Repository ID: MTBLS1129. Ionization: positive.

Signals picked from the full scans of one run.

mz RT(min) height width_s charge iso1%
434.265 5.77 9.0e3 3 1 23
374.322 5.77 6.6e3 3 1 24
242.285 5.78 4.4e4 3 1 14
447.180 5.78 1.6e4 3 1 17
245.615 5.78 1.6e4 3 2 25
474.256 5.78 1.2e4 3 1 20
490.223 5.78 1.1e4 3 1 19
311.257 5.78 9.4e3 3 1 19
374.316 5.78 5.8e3 3 1 27
61.008 5.80 7.2e3 120 - -
267.139 5.80 4.2e4 3 - -
578.275 5.80 3.5e4 3 1 25
308.617 5.80 1.8e4 3 2 36
595.265 5.80 1.2e4 3 1 25
494.727 5.80 1.0e4 2 - -
275.644 5.80 1.0e4 4 2 34
513.297 5.80 1.0e4 2 2 54
476.312 5.80 7.9e3 3 1 25
532.279 5.80 6.5e3 3 1 24
300.629 5.80 6.2e3 5 - -
562.296 5.80 5.0e3 3 1 43
258.650 5.81 1.4e4 3 2 36
300.625 5.81 9.0e3 4 1 20
457.229 5.81 5.8e3 3 1 21
317.111 5.81 5.6e3 4 2 55
372.310 5.81 3.8e4 2 1 17
258.278 5.82 1.1e4 3 1 16
304.300 5.82 1.2e4 3 1 26
482.325 5.83 3.8e4 3 1 20
255.193 5.83 2.3e4 3 - -
260.641 5.83 8.1e3 3 - -
337.106 5.84 5.6e3 3 - -
277.236 5.84 8.4e3 2 - -
322.296 5.85 6.8e3 3 1 20
343.245 5.86 2.0e4 3 1 18
511.157 5.86 1.4e4 3 1 26
321.262 5.86 1.1e4 3 - -
527.133 5.86 6.8e3 3 1 25
302.305 5.87 2.8e4 3 1 19
284.295 5.87 8.3e3 4 - -
265.216 5.87 5.8e3 3 - -
337.104 5.87 5.1e3 18 - -
279.233 5.88 3.4e4 2 1 16
478.292 5.88 2.2e4 3 1 22
337.273 5.88 1.4e4 4 1 25
415.351 5.88 1.1e4 3 1 22
659.248 5.88 6.3e3 4 1 35
391.244 5.90 2.4e4 3 1 20
361.274 5.90 1.4e4 4 1 28
502.293 5.91 2.3e4 3 1 24
568.338 5.91 1.1e4 3 1 32
330.128 5.91 6.1e3 5 2 34
604.291 5.91 1.2e4 3 1 33
520.570 5.91 9.8e3 2 - -
240.099 5.91 8.1e3 3 - -
321.623 5.91 7.2e3 3 - -
319.194 5.91 5.8e3 1 1 22
542.319 5.92 3.2e4 3 1 27
359.220 5.92 1.5e4 7 1 28
291.650 5.92 1.8e4 3 2 34
566.324 5.92 7.1e3 2 - -
442.352 5.93 1.5e4 3 1 25
272.933 5.93 6.3e3 12 - -
440.278 5.94 1.5e4 3 1 21
239.966 5.95 6.4e3 3 1 20
566.276 5.96 2.0e4 3 1 23
464.315 5.96 5.1e3 3 - -
482.546 5.96 2.5e4 2 - -
269.647 5.96 1.2e4 2 - -
302.615 5.96 1.1e4 3 2 29
583.268 5.96 5.9e3 3 - -
526.292 5.97 4.0e4 3 1 24
398.325 5.98 1.3e4 4 1 24
303.648 5.99 3.2e4 3 2 31
635.250 5.99 7.5e3 5 1 28
474.210 5.99 5.9e3 4 - -
590.321 5.99 2.8e4 2 1 26
516.239 5.99 1.9e4 3 1 22
579.292 5.99 9.1e3 5 1 32
524.275 5.99 7.6e3 2 - -
473.198 6.00 3.5e4 3 - -
500.272 6.00 2.7e4 3 1 22
258.623 6.00 2.3e4 3 2 26
337.273 6.00 2.2e4 3 1 24
460.280 6.00 1.5e4 3 1 22
478.518 6.00 1.2e4 2 - -
455.187 6.00 1.1e4 3 1 21
497.197 6.00 1.1e4 3 - -
457.397 6.00 1.0e4 3 1 34
457.229 6.00 5.4e3 3 - -
479.185 6.01 1.1e4 4 - -
361.273 6.01 1.0e4 4 1 30
508.339 6.01 8.1e3 3 1 26
518.792 6.01 7.0e3 2 - -
619.276 6.01 6.3e3 4 1 34
298.046 6.01 2.9e4 3 - -
101.950 6.01 1.1e4 1 - -
375.189 6.01 1.0e4 2 - -
188.920 6.01 1.0e4 2 - -
603.292 6.02 3.1e4 5 - -
659.250 6.02 1.6e4 6 1 26
281.642 6.02 8.0e3 3 2 29
530.291 6.02 7.9e3 3 2 49
558.294 6.02 4.5e4 3 1 19
542.558 6.02 3.9e4 2 - -
483.248 6.02 3.2e4 2 - -
621.286 6.02 2.8e4 3 1 22
551.310 6.02 2.4e4 1 2 52
330.126 6.02 2.1e4 4 - -
627.297 6.02 2.0e4 3 - -
643.280 6.02 1.8e4 5 1 30
544.576 6.02 1.6e4 2 - -
521.990 6.02 1.5e4 2 - -
628.294 6.02 1.5e4 3 1 25
313.635 6.02 1.3e4 3 2 45
272.659 6.02 1.1e4 3 2 24
184.073 6.02 1.1e4 2 - -
588.313 6.02 9.9e3 4 1 38
550.303 6.02 9.8e3 2 2 53
281.645 6.02 8.9e3 3 - -
531.322 6.02 8.6e3 3 2 85
582.297 6.02 8.2e3 3 1 23
372.528 6.02 7.3e3 2 3 56
581.801 6.02 5.9e3 3 1 27
507.243 6.02 5.8e3 3 - -
279.951 6.02 5.6e3 2 - -
321.624 6.03 3.5e4 3 2 37
459.353 6.03 1.2e4 3 - -
589.793 6.03 1.1e4 2 1 24
333.622 6.03 6.1e3 3 2 34
327.079 6.03 5.1e3 3 - -
436.282 6.04 4.2e4 4 1 20
279.233 6.06 6.3e3 3 - -
369.350 6.07 1.1e4 57 - -
198.939 6.08 4.9e3 8 - -
330.337 6.09 1.0e4 3 1 22
144.982 6.09 6.1e3 102 - -
605.548 6.09 5.3e3 49 - -
303.231 6.09 3.3e4 3 1 18
184.003 6.09 9.2e3 6 - -
285.221 6.09 6.7e3 3 - -
359.190 6.09 4.9e3 2 - -
448.341 6.10 1.9e4 3 1 27
616.343 6.10 6.4e3 4 1 30
447.250 6.10 5.4e3 4 - -
466.293 6.11 1.8e4 3 1 24
272.933 6.11 5.8e3 8 - -
198.185 6.11 4.1e4 237 - -
231.618 6.11 1.0e4 3 - -
239.966 6.11 6.2e3 4 - -
272.936 6.11 5.3e3 3 - -
468.344 6.12 1.6e4 3 1 22
462.229 6.12 6.2e3 2 - -
235.169 6.12 1.5e4 3 - -
446.264 6.12 7.9e3 3 - -
419.188 6.12 6.3e3 3 - -
279.647 6.13 3.3e4 4 - -
273.646 6.13 2.3e4 3 2 30
528.307 6.14 8.6e3 3 1 26
530.321 6.14 1.9e4 3 1 24
492.240 6.14 1.7e4 3 1 19
118.065 6.14 1.4e4 127 - -
449.197 6.14 1.4e4 3 1 20
363.288 6.14 7.1e3 5 1 26
376.215 6.14 6.0e3 4 - -
353.199 6.14 5.7e3 4 - -
246.623 6.15 2.7e4 3 2 24
476.274 6.15 2.4e4 3 1 22
327.231 6.15 1.8e4 4 - -
286.310 6.15 1.7e4 3 1 19
319.224 6.15 1.7e4 3 1 22
268.301 6.15 9.5e3 3 - -
452.276 6.15 8.1e3 3 1 23
292.654 6.15 5.4e3 3 - -
570.354 6.15 2.8e4 3 1 30
546.354 6.15 2.6e4 3 1 24
335.189 6.15 1.6e4 5 - -
358.204 6.15 9.5e3 4 - -
592.332 6.15 7.4e3 2 - -
304.655 6.15 7.1e3 3 2 38
342.226 6.15 6.5e3 5 - -
317.177 6.16 1.3e4 4 - -
568.336 6.16 8.9e3 2 1 25
261.223 6.16 6.6e3 3 - -
506.362 6.16 5.5e3 3 - -
494.293 6.16 1.4e4 3 2 61
268.660 6.17 3.5e4 3 2 25
406.760 6.17 2.5e4 3 2 44
830.518 6.17 1.1e4 3 1 41
502.346 6.17 1.1e4 3 1 34
434.737 6.17 7.0e3 3 2 46
309.625 6.17 4.5e4 3 2 27
240.099 6.17 4.4e4 3 1 8
459.249 6.17 4.3e4 3 1 17
478.326 6.17 4.1e4 3 1 23
603.298 6.17 3.9e4 3 - -
336.222 6.17 3.1e4 3 1 17
507.325 6.17 1.8e4 2 2 62
518.732 6.17 1.8e4 2 - -
762.979 6.17 1.7e4 2 2 65
301.635 6.17 1.5e4 3 2 40
295.195 6.17 1.4e4 3 1 16
259.658 6.17 1.3e4 4 2 38
991.665 6.17 1.2e4 2 1 52
356.528 6.17 1.1e4 3 3 51
415.767 6.17 9.2e3 3 2 46
269.647 6.17 8.8e3 3 - -
267.943 6.17 7.0e3 2 - -
318.622 6.17 6.2e3 4 - -
374.192 6.17 6.2e3 3 2 42
549.305 6.17 6.0e3 2 2 76
526.300 6.17 5.3e3 3 2 69
618.245 6.17 5.1e3 4 - -
597.282 6.18 3.6e4 3 1 25
276.654 6.18 2.3e4 4 2 28
564.313 6.18 1.4e4 3 1 35
586.307 6.18 8.3e3 2 1 32
557.799 6.18 7.6e3 3 2 61
318.617 6.18 6.6e3 3 - -
318.119 6.18 6.6e3 4 - -
418.757 6.18 5.4e3 3 2 55
354.230 6.18 4.9e3 3 - -
618.251 6.18 4.9e3 3 - -
343.227 6.18 5.6e3 4 1 29
197.173 6.20 1.2e4 129 - -
341.206 6.20 5.6e3 6 - -
199.188 6.21 5.5e3 47 - -
91.505 6.21 5.0e3 61 - -
255.945 6.22 7.6e3 6 - -
332.331 6.22 5.1e3 3 - -
337.271 6.23 1.2e4 4 1 24
140.999 6.23 1.0e4 126 - -
139.987 6.23 3.3e4 59 - -
115.962 6.24 6.1e3 116 - -
239.966 6.24 5.5e3 3 - -
504.307 6.24 2.9e4 3 1 23
81.520 6.24 2.0e4 118 - -
359.190 6.24 2.0e4 3 1 20
285.221 6.24 2.0e4 4 1 19
141.983 6.24 1.3e4 56 - -
343.224 6.24 1.0e4 4 1 25
267.210 6.24 6.9e3 4 - -
103.955 6.24 5.5e3 71 - -
124.086 6.25 2.8e4 80 1 15
90.507 6.25 1.2e4 57 - -
98.961 6.25 8.8e3 52 - -
194.153 6.25 8.7e3 118 - -
796.543 6.25 1.1e4 2 1 43
341.180 6.25 9.4e3 3 1 19
292.656 6.26 4.2e4 2 2 27
329.248 6.26 9.4e3 3 1 26
319.652 6.26 7.5e3 3 2 33
642.360 6.26 6.1e3 4 1 35
630.308 6.26 5.6e3 3 1 38
600.351 6.26 4.3e4 2 1 25
305.246 6.26 1.5e4 3 - -
336.312 6.26 1.4e4 2 - -
782.561 6.26 6.0e3 2 1 38
373.235 6.26 4.9e3 3 - -
291.252 6.27 2.4e4 2 1 16
538.245 6.27 1.7e4 2 - -
555.235 6.27 9.1e3 2 1 19
151.096 6.27 6.6e3 2 - -
560.222 6.27 5.6e3 2 - -
725.554 6.27 5.6e3 2 1 41
584.309 6.27 5.5e3 1 - -
519.803 6.27 5.3e3 2 - -
390.336 6.27 5.0e3 3 - -
255.631 6.27 2.6e4 2 2 23
357.260 6.27 2.4e4 2 1 15
490.224 6.27 2.0e4 3 1 22
335.277 6.27 1.8e4 3 - -
603.296 6.27 1.4e4 2 1 28
757.471 6.27 1.3e4 4 - -
492.742 6.27 1.2e4 2 - -
484.253 6.27 8.4e3 2 2 63
510.213 6.27 8.3e3 2 1 32
265.596 6.27 7.5e3 2 - -
467.208 6.27 6.1e3 2 - -
238.636 6.27 6.1e3 2 - -
718.882 6.27 5.9e3 2 2 75
476.498 6.27 5.5e3 2 - -
454.790 6.28 3.6e4 2 - -
282.277 6.28 2.3e4 3 1 17
433.231 6.28 1.8e4 3 - -
472.213 6.28 1.3e4 3 - -
455.788 6.28 1.2e4 1 - -
465.278 6.28 1.0e4 3 2 71
247.633 6.28 9.8e3 2 - -
436.496 6.28 9.4e3 2 - -
929.548 6.28 8.7e3 2 1 54
317.207 6.28 8.7e3 3 - -
288.600 6.28 6.6e3 2 - -
513.261 6.28 2.7e4 2 2 39
907.573 6.28 2.3e4 2 - -
739.905 6.28 1.5e4 2 2 77
259.147 6.28 1.5e4 3 - -
418.758 6.28 9.0e3 2 - -
393.241 6.28 8.0e3 3 1 29
540.317 6.28 7.6e3 3 2 49
431.184 6.28 6.8e3 3 - -
475.251 6.28 5.8e3 2 - -
342.512 6.28 5.5e3 1 - -
514.263 6.28 5.2e3 2 - -
731.916 6.28 4.9e3 2 2 79
486.301 6.29 4.3e4 2 2 66
713.444 6.29 3.6e4 3 1 32
581.296 6.29 3.4e4 3 - -
597.287 6.29 2.1e4 3 - -
472.769 6.29 1.7e4 2 - -
752.944 6.29 1.5e4 2 2 89
494.517 6.29 1.3e4 2 - -
993.116 6.29 1.3e4 1 - -
463.764 6.29 1.3e4 2 2 41
988.066 6.29 1.0e4 2 - -
760.926 6.29 9.0e3 2 2 73
505.274 6.29 8.7e3 2 - -
506.273 6.29 6.1e3 3 - -
464.777 6.29 5.1e3 2 - -
647.434 6.29 5.1e3 5 - -
971.595 6.29 2.0e4 2 1 55
177.957 6.29 1.7e4 7 - -
660.492 6.29 1.2e4 2 1 33
482.737 6.29 1.1e4 5 2 51
837.839 6.29 9.5e3 3 3 128
729.418 6.29 5.0e3 3 - -
503.279 6.30 2.8e4 3 - -
990.119 6.30 1.8e4 2 2 66
981.628 6.30 1.1e4 2 2 139
837.848 6.30 9.0e3 3 3 135
832.849 6.30 5.3e3 2 - -
136.931 6.30 4.9e3 6 - -
685.391 6.31 9.1e3 3 1 41
291.618 6.31 7.9e3 5 2 29
414.758 6.31 7.2e3 5 2 52
500.986 6.31 2.3e4 3 - -
269.643 6.31 2.3e4 3 - -
926.517 6.31 1.1e4 4 1 46
993.564 6.31 9.2e3 1 - -
336.220 6.31 7.6e3 5 1 24
140.543 6.31 6.8e3 5 - -
770.964 6.31 6.6e3 3 2 59
506.282 6.31 6.5e3 3 - -
771.965 6.32 3.4e4 3 2 79
478.554 6.32 3.3e4 2 - -
502.214 6.32 3.0e4 3 - -
258.643 6.32 2.4e4 4 - -
507.552 6.32 2.3e4 3 - -
518.734 6.32 2.1e4 4 - -
503.439 6.32 1.5e4 3 - -
763.618 6.32 1.5e4 2 - -
641.367 6.32 9.0e3 3 1 44
159.947 6.32 8.8e3 5 - -
681.420 6.32 7.1e3 3 3 122
260.658 6.32 6.7e3 5 - -
314.029 6.32 6.5e3 4 - -
296.056 6.32 6.2e3 5 - -
419.259 6.32 5.6e3 4 - -
200.974 6.32 5.0e3 4 - -
517.312 6.32 3.1e4 3 - -
525.299 6.32 2.9e4 3 2 37
516.047 6.32 2.0e4 3 - -
522.797 6.32 1.8e4 3 1 30
485.777 6.32 1.2e4 4 - -
444.369 6.32 1.2e4 3 1 28
997.675 6.32 9.1e3 3 - -
730.406 6.32 8.7e3 4 2 58
521.639 6.33 1.3e4 3 3 62
796.969 6.33 9.5e3 4 - -
517.815 6.33 7.8e3 4 - -
267.943 6.33 3.8e4 4 - -
259.658 6.33 3.1e4 5 2 44
269.647 6.33 2.4e4 5 - -
374.191 6.33 1.3e4 5 2 38
297.149 6.33 1.3e4 5 2 29
351.201 6.33 1.2e4 4 3 69
148.532 6.33 6.3e3 5 - -
275.634 6.33 6.1e3 3 - -
268.824 6.33 5.5e3 4 - -
775.984 6.34 4.0e4 2 2 87
289.177 6.34 1.7e4 5 2 47
269.163 6.34 1.5e4 3 - -
342.338 6.34 8.2e3 3 1 22
270.144 6.34 7.2e3 4 - -
298.144 6.34 6.6e3 3 2 31
543.275 6.34 6.3e3 4 2 62
564.315 6.34 1.9e4 6 1 30
797.474 6.34 1.2e4 5 2 75
557.799 6.34 1.1e4 3 2 47
598.276 6.34 1.0e4 7 1 22
805.466 6.34 9.6e3 5 2 77
534.791 6.34 9.4e3 5 1 44
767.998 6.34 7.6e3 3 2 90
557.289 6.34 6.7e3 3 - -
564.772 6.34 5.2e3 5 - -
427.765 6.34 5.0e3 3 - -
765.979 6.35 2.4e4 5 2 95
553.798 6.35 1.4e4 3 2 54
565.785 6.35 9.2e3 5 - -
788.985 6.35 7.3e3 3 2 92
